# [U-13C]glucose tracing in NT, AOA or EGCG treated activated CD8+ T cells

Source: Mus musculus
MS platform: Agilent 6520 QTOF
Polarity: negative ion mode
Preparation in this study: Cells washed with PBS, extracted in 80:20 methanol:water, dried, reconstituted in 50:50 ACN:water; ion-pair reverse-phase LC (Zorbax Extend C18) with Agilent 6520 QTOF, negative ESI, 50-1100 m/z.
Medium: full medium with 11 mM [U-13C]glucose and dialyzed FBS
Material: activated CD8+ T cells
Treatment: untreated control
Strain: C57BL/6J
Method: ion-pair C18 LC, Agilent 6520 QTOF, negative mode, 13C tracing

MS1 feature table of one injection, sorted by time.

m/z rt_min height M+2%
1269.819 6.19 2.0e3 -
783.893 6.20 1.7e3 -
1031.869 6.20 1.7e3 -
1202.892 6.20 1.4e3 -
250.028 6.21 3.6e3 -
851.882 6.21 1.5e3 -
715.906 6.21 1.4e3 -
987.856 6.21 1.2e3 -
967.006 6.21 2.6e3 -
862.949 6.21 2.3e3 -
794.961 6.21 2.1e3 -
998.931 6.21 2.1e3 26
958.340 6.21 1.3e3 -
455.053 6.21 1.2e3 -
647.922 6.21 1.2e3 -
114.055 6.22 2.0e3 -
1066.917 6.22 1.7e3 -
919.871 6.22 1.3e3 -
579.929 6.22 1.2e3 -
890.352 6.22 1.2e3 -
930.383 6.22 1.2e3 -
1065.872 6.22 4.2e3 -
659.967 6.22 1.2e3 -
1133.857 6.23 3.3e3 -
1405.803 6.23 1.7e3 -
1099.849 6.23 1.7e3 -
1235.829 6.23 1.4e3 -
1303.821 6.23 1.2e3 -
1201.311 6.24 2.3e3 -
1541.768 6.24 1.2e3 -
895.358 6.24 4.1e3 -
963.355 6.24 3.5e3 -
827.376 6.24 3.3e3 -
1303.282 6.24 2.5e3 -
1133.305 6.24 2.8e3 -
963.842 6.24 2.1e3 -
1405.266 6.24 1.9e3 -
725.375 6.24 1.3e3 -
1246.446 6.24 1.2e3 -
1234.781 6.25 3.7e3 -
1167.307 6.25 2.7e3 -
1235.293 6.25 2.7e3 -
1472.737 6.25 2.6e3 -
1438.746 6.25 2.5e3 -
1099.825 6.25 1.7e3 -
1473.240 6.25 1.6e3 -
1178.123 6.25 1.3e3 -
1166.794 6.25 4.4e3 -
1404.750 6.25 3.5e3 -
1065.334 6.25 3.3e3 -
793.364 6.25 3.2e3 -
1370.760 6.25 2.6e3 -
1540.728 6.25 1.7e3 -
1506.738 6.25 1.4e3 -
1155.464 6.25 1.3e3 -
1302.771 6.26 3.1e3 -
759.370 6.26 2.6e3 -
794.868 6.26 2.3e3 -
1371.268 6.26 1.9e3 -
862.856 6.26 1.9e3 -
690.880 6.26 1.8e3 -
1240.294 6.26 2.7e3 -
658.891 6.26 2.5e3 -
1201.790 6.26 2.1e3 -
1105.320 6.26 1.3e3 -
1206.302 6.27 3.1e3 -
1274.290 6.27 2.6e3 -
1342.277 6.27 2.6e3 -
1308.285 6.27 2.3e3 -
1410.262 6.27 2.0e3 -
1478.252 6.27 1.9e3 -
1444.259 6.27 1.9e3 -
1410.767 6.27 1.5e3 -
1580.234 6.27 1.2e3 -
1036.331 6.27 4.6e3 -
1138.313 6.27 3.7e3 -
1172.308 6.27 3.1e3 -
114.990 6.27 2.4e3 -
934.852 6.27 2.2e3 -
1036.836 6.27 2.1e3 -
1376.274 6.27 2.0e3 -
1206.804 6.27 1.8e3 -
1240.792 6.27 1.7e3 -
764.378 6.27 1.6e3 -
1308.784 6.27 1.4e3 -
1546.239 6.27 1.3e3 -
1070.325 6.28 4.5e3 -
1104.319 6.28 4.1e3 -
386.940 6.28 2.3e3 -
1002.837 6.28 2.3e3 -
866.862 6.28 2.1e3 -
1138.816 6.28 1.9e3 -
1104.823 6.28 1.9e3 -
1070.828 6.28 1.9e3 -
1240.802 6.28 1.7e3 -
1551.751 6.28 1.6e3 -
1449.769 6.28 1.5e3 -
1512.246 6.28 1.5e3 -
1274.793 6.28 1.4e3 -
1376.775 6.28 1.4e3 -
